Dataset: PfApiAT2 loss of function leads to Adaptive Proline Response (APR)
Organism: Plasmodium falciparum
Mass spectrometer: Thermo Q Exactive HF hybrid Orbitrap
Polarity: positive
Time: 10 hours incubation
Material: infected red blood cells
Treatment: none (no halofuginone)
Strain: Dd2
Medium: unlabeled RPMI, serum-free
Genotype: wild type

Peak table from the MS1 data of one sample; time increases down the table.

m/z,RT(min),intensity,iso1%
159.969,5.18,2.9e5,-
338.341,5.19,4.6e5,-
228.195,5.19,2.4e5,16
230.140,5.20,1.0e6,-
283.175,5.20,5.8e5,-
214.079,5.21,3.1e5,-
195.123,5.22,2.7e5,-
300.201,5.23,5.6e5,14
158.154,5.23,3.3e5,-
87.055,5.23,2.7e5,-
80.948,5.23,2.4e5,-
495.404,5.25,2.5e5,-
100.076,5.27,2.8e5,-
125.071,5.29,3.4e5,-
118.065,5.30,8.0e5,-
141.958,5.30,6.4e5,-
101.071,5.30,5.0e5,-
505.389,5.30,3.2e5,24
172.956,5.30,3.0e5,-
123.081,5.30,2.9e5,-
87.055,5.32,2.6e5,-
74.096,5.33,1.6e6,-
214.086,5.33,5.4e5,-
137.046,5.34,8.7e5,-
118.065,5.34,7.9e5,-
87.055,5.35,2.9e5,-
535.301,5.37,8.7e5,26
533.285,5.38,2.9e5,28
511.303,5.39,9.8e5,28
493.292,5.39,1.2e6,28
475.281,5.39,6.4e5,-
339.289,5.39,6.4e5,-
101.071,5.39,4.7e5,6
550.628,5.39,3.9e5,34
83.060,5.40,3.1e5,-
168.065,5.40,3.8e5,11
150.055,5.41,2.8e5,-
182.985,5.42,1.7e6,-
141.958,5.42,1.6e6,-
172.956,5.42,6.9e5,-
159.969,5.42,6.5e5,-
131.930,5.42,6.1e5,-
113.964,5.42,2.9e5,-
98.512,5.42,2.6e5,-
449.266,5.43,7.2e5,28
507.269,5.43,2.4e5,33
467.276,5.43,1.4e6,22
485.287,5.43,1.1e6,23
313.273,5.43,8.5e5,21
214.080,5.43,3.3e5,-
83.616,5.43,3.1e5,-
774.541,5.44,1.1e6,45
527.403,5.44,2.7e5,29
721.229,5.45,5.2e5,43
74.096,5.45,9.4e5,-
338.341,5.46,4.7e5,-
118.065,5.46,8.0e5,-
83.728,5.46,2.8e5,-
748.525,5.47,1.7e6,49
83.616,5.47,6.5e5,-
788.520,5.47,4.9e5,52
83.392,5.47,2.7e5,-
74.096,5.47,8.9e5,-
738.542,5.48,3.9e5,50
338.341,5.49,4.5e5,24
669.179,5.49,4.3e5,-
760.583,5.49,3.8e5,42
85.169,5.49,2.7e5,-
137.045,5.49,1.3e6,-
790.536,5.49,1.3e6,47
722.511,5.49,2.9e5,-
85.169,5.51,4.6e5,-
325.087,5.51,3.2e5,-
85.394,5.51,4.6e5,-
83.060,5.52,3.7e5,-
211.105,5.52,3.5e5,9
98.512,5.52,1.8e6,-
141.958,5.52,1.0e6,-
284.331,5.52,7.7e5,22
110.020,5.52,7.0e5,-
728.557,5.52,4.8e5,50
755.572,5.52,4.5e5,33
104.107,5.52,4.2e5,-
153.053,5.52,3.7e5,-
754.535,5.53,5.4e5,53
730.573,5.53,4.3e5,43
762.504,5.53,4.0e5,47
780.551,5.53,3.5e5,-
752.520,5.53,4.0e5,43
669.179,5.53,2.6e5,-
118.065,5.54,6.8e5,-
82.279,5.54,5.4e5,-
770.563,5.54,1.8e6,41
98.512,5.55,1.1e6,-
172.956,5.55,9.7e5,-
159.969,5.55,7.4e5,-
131.930,5.55,5.4e5,-
113.964,5.55,4.0e5,-
174.953,5.55,2.8e5,-
213.983,5.55,2.8e5,-
82.279,5.55,4.4e5,-
726.538,5.56,7.8e5,46
108.081,5.56,6.0e5,-
82.726,5.56,4.2e5,-
82.055,5.56,2.4e5,-
702.542,5.56,9.1e5,40
700.526,5.56,2.6e5,35
174.038,5.57,1.5e6,7
82.727,5.57,6.2e5,-
82.951,5.57,3.7e5,-
82.838,5.57,2.5e5,-
82.503,5.57,3.7e5,-
603.535,5.57,3.0e5,50
605.551,5.57,2.7e5,50
79.947,5.59,3.3e5,-
79.611,5.59,2.9e5,-
732.552,5.59,1.3e6,44
79.836,5.59,1.3e6,-
124.087,5.59,1.2e6,-
730.537,5.59,8.1e5,42
74.096,5.59,5.7e5,-
360.362,5.59,5.4e5,-
728.521,5.59,3.7e5,47
136.062,5.60,1.7e6,-
79.835,5.61,5.2e5,-
577.519,5.61,9.5e5,45
79.388,5.61,2.4e5,-
79.836,5.61,1.4e6,-
79.948,5.61,6.0e5,-
79.612,5.62,7.4e5,-
575.503,5.62,3.6e5,49
79.724,5.62,2.9e5,-
79.388,5.62,3.1e5,-
74.096,5.64,8.5e5,-
702.506,5.64,6.2e5,41
760.581,5.64,2.7e5,-
712.490,5.65,2.7e5,-
688.490,5.65,1.7e6,37
344.227,5.65,4.4e5,-
700.490,5.65,4.2e5,36
144.982,5.65,3.7e5,-
149.023,5.65,3.6e5,-
676.489,5.65,3.3e5,35
599.319,5.65,3.2e5,28
76.722,5.65,3.0e5,-
581.308,5.65,3.0e5,25
686.474,5.66,1.1e6,40
108.081,5.66,7.1e5,-
732.516,5.66,6.2e5,38
619.184,5.66,3.4e5,-
146.081,5.66,4.3e5,-
118.086,5.66,3.9e5,-
150.055,5.66,2.7e5,-
74.096,5.67,1.4e6,6
172.956,5.67,1.3e6,-
669.179,5.67,1.1e6,42
113.964,5.67,4.8e5,-
651.144,5.67,4.3e5,-
174.953,5.67,3.7e5,-
168.065,5.67,3.2e5,-
250.987,5.67,3.1e5,-
730.500,5.67,2.4e5,-
202.216,5.67,9.2e5,12
98.512,5.67,9.2e5,-
130.159,5.67,8.8e5,8
164.092,5.67,7.3e5,9
104.107,5.67,6.8e5,-
147.076,5.67,6.5e5,-
662.474,5.67,6.0e5,34
110.020,5.67,5.3e5,-
330.300,5.67,3.2e5,27
213.983,5.67,3.1e5,-
627.533,5.67,2.6e5,-
337.273,5.68,4.2e5,21
83.060,5.68,3.3e5,-
123.081,5.68,3.3e5,-
338.341,5.68,3.2e5,-
184.986,5.68,2.9e5,-
664.490,5.68,2.8e5,39
187.218,5.68,2.7e5,-
131.930,5.69,1.2e6,-
159.969,5.69,1.0e6,-
362.341,5.69,4.1e5,-
149.940,5.69,3.9e5,-
133.927,5.69,2.9e5,-
139.963,5.69,2.4e5,-
74.096,5.69,1.2e6,-
305.303,5.69,9.4e5,10
108.081,5.69,7.5e5,-
407.412,5.70,6.4e5,-
603.534,5.70,4.7e5,49
614.180,5.71,1.5e6,-
784.510,5.71,1.1e6,50
328.320,5.71,6.4e5,26
721.229,5.71,5.9e5,43
782.495,5.71,2.7e5,58
734.531,5.71,2.4e5,40
384.114,5.71,6.4e5,-
187.219,5.71,5.0e5,15
632.170,5.71,4.2e5,-
760.581,5.71,3.5e5,53
583.324,5.73,1.1e6,33
314.305,5.73,5.0e5,30
571.428,5.73,3.9e5,29
341.305,5.73,2.6e5,-
337.320,5.74,4.9e5,-
776.541,5.74,2.9e5,-
732.552,5.74,9.5e5,54
760.510,5.74,8.9e5,45
601.334,5.74,4.0e5,39
348.289,5.75,1.1e6,-
108.081,5.75,6.1e5,-
83.576,5.75,6.1e5,-
335.292,5.75,4.2e5,-
581.308,5.75,3.9e5,32
764.531,5.75,3.2e5,-
571.930,5.75,2.8e5,-
734.495,5.76,2.4e5,-
368.424,5.77,1.4e6,29
74.096,5.77,1.2e6,-
615.180,5.77,1.1e6,-
763.529,5.77,9.7e5,-
118.065,5.77,8.9e5,-
108.081,5.77,7.2e5,-
349.292,5.77,3.2e5,-
758.494,5.77,2.5e5,-
163.133,5.77,1.3e6,-
674.133,5.77,4.6e5,-
286.310,5.77,3.8e5,-
350.305,5.78,6.3e5,-
214.080,5.78,2.9e5,-
270.315,5.79,1.0e6,20
374.362,5.79,4.3e5,32
74.096,5.79,1.4e6,-
130.159,5.79,1.4e6,-
652.148,5.79,5.5e5,-
555.292,5.79,3.9e5,-
182.985,5.80,1.6e6,-
141.958,5.80,1.0e6,-
711.200,5.80,8.8e5,35
244.263,5.80,8.0e5,-
697.210,5.80,7.0e5,40
101.071,5.80,6.2e5,-
172.956,5.80,5.6e5,-
98.512,5.80,4.5e5,-
159.969,5.80,4.2e5,-
131.930,5.80,2.5e5,-
340.393,5.80,3.6e5,22
74.096,5.81,1.5e6,-
112.051,5.81,2.5e5,-
326.378,5.82,5.7e5,-
286.273,5.82,2.5e5,-
317.324,5.82,5.0e5,14
284.344,5.82,2.7e5,-
214.098,5.82,2.4e5,-
214.079,5.83,3.2e5,-
272.294,5.83,4.1e5,-
330.300,5.85,7.1e5,18
289.292,5.85,1.8e6,-
651.145,5.85,1.3e6,-
330.336,5.85,1.2e6,-
636.422,5.85,7.7e5,34
303.308,5.85,6.1e5,11
653.141,5.85,4.0e5,-
131.163,5.86,1.5e6,-
593.441,5.87,4.6e5,71
634.407,5.87,4.3e5,36
312.362,5.87,3.7e5,-
331.339,5.87,2.9e5,-
200.237,5.87,9.0e5,16
298.346,5.87,4.5e5,-
684.162,5.87,2.8e5,-
289.263,5.87,2.5e5,-
108.081,5.87,6.5e5,-
74.096,5.89,1.4e6,-
137.046,5.89,5.4e5,-
430.388,5.89,4.3e5,27
711.200,5.89,4.3e5,-
697.209,5.89,3.6e5,42
217.107,5.89,3.5e5,-
146.165,5.89,3.0e5,-
348.289,5.90,9.7e5,34
118.065,5.90,9.2e5,-
608.392,5.90,1.6e6,29
621.415,5.92,9.7e5,-
187.218,5.92,8.7e5,-
388.253,5.92,6.5e5,19
402.393,5.92,5.6e5,-
86.096,5.92,4.3e5,-
231.170,5.92,3.6e5,-
402.357,5.92,3.1e5,-
186.512,5.92,2.7e5,-
579.425,5.92,2.7e5,-
393.209,5.92,2.6e5,-
185.934,5.92,2.6e5,-
230.247,5.92,1.5e6,-
137.046,5.92,5.1e5,-
697.210,5.92,5.0e5,-
711.200,5.92,4.6e5,-
112.051,5.93,9.4e5,-
187.218,5.93,9.4e5,-
86.096,5.93,4.7e5,-
187.233,5.93,2.5e5,-
624.386,5.94,3.7e5,42
231.251,5.94,3.1e5,-
186.233,5.95,8.6e5,-
244.263,5.95,7.5e5,-
186.238,5.95,3.1e5,-
622.419,5.95,2.8e5,-
130.154,5.95,2.7e5,-
317.324,5.95,3.5e5,-
278.247,5.95,3.0e5,-
217.154,5.96,5.3e5,-
594.375,5.96,2.5e5,-
367.237,5.96,2.9e5,33
74.096,5.97,1.5e6,-
558.318,5.97,8.9e5,28
286.337,5.98,9.9e5,9
200.201,5.98,5.4e5,-
130.154,5.98,4.0e5,-
303.140,5.99,1.0e6,-
615.454,5.99,4.8e5,59
274.274,5.99,7.3e5,15
487.178,5.99,5.8e5,19
556.303,5.99,4.8e5,39
746.568,5.99,3.3e5,-
554.287,5.99,2.7e5,-
182.985,5.99,2.4e5,-
509.160,6.00,7.2e5,30
141.958,6.00,2.6e5,-
256.299,6.01,5.1e5,-
130.154,6.01,5.5e5,-
74.096,6.03,1.3e6,-
298.310,6.03,8.8e5,-
353.222,6.03,3.7e5,27
230.140,6.04,1.3e6,-
101.071,6.04,7.0e5,-
508.303,6.04,5.6e5,29
565.353,6.04,2.6e5,-
74.096,6.04,1.5e6,-
651.144,6.04,6.3e5,40
114.092,6.04,3.6e5,-
711.200,6.04,3.2e5,-
218.211,6.04,3.0e5,-
295.287,6.04,2.5e5,-
137.046,6.05,3.4e5,-
104.107,6.05,3.0e5,-
144.982,6.06,1.2e6,-
391.283,6.07,2.5e5,-
146.980,6.08,1.5e6,-
204.086,6.08,2.6e5,-
203.139,6.09,1.7e6,10
697.210,6.09,2.6e5,-
141.958,6.09,1.8e6,-
159.969,6.09,7.4e5,-
172.956,6.09,5.2e5,-
98.512,6.09,3.5e5,-
131.930,6.09,3.0e5,-
113.964,6.09,2.7e5,-
184.986,6.09,2.4e5,-
130.154,6.10,3.7e5,-
83.060,6.10,8.4e5,-
187.218,6.11,3.9e5,-
250.079,6.11,8.4e5,13
637.467,6.11,3.7e5,-
214.081,6.11,3.2e5,-
121.966,6.12,1.1e6,-
228.098,6.12,1.0e6,11
455.188,6.13,1.3e6,23
159.030,6.13,4.3e5,-
412.984,6.13,3.4e5,-
637.969,6.13,3.1e5,42
74.096,6.14,1.8e6,-
172.956,6.14,6.3e5,-
131.930,6.14,5.5e5,-
130.154,6.14,3.8e5,-
272.258,6.14,3.3e5,-
80.948,6.14,3.1e5,-
137.046,6.14,3.1e5,-
697.209,6.14,2.7e5,-
104.107,6.14,2.6e5,-
186.213,6.14,9.3e5,-
103.956,6.15,1.1e6,-
123.964,6.15,7.0e5,-
187.144,6.15,5.6e5,-
105.954,6.15,5.4e5,-
353.935,6.15,5.0e5,-
187.219,6.15,4.1e5,-
651.145,6.15,3.7e5,37
233.914,6.15,3.0e5,-
235.913,6.15,2.9e5,-
355.934,6.15,2.7e5,-
288.149,6.15,2.6e5,-
552.329,6.15,2.4e5,-
121.966,6.15,1.2e6,-
100.076,6.15,2.5e5,-
83.060,6.16,1.3e6,-
101.071,6.16,7.5e5,-
214.079,6.17,3.4e5,-
124.087,6.17,1.7e6,-
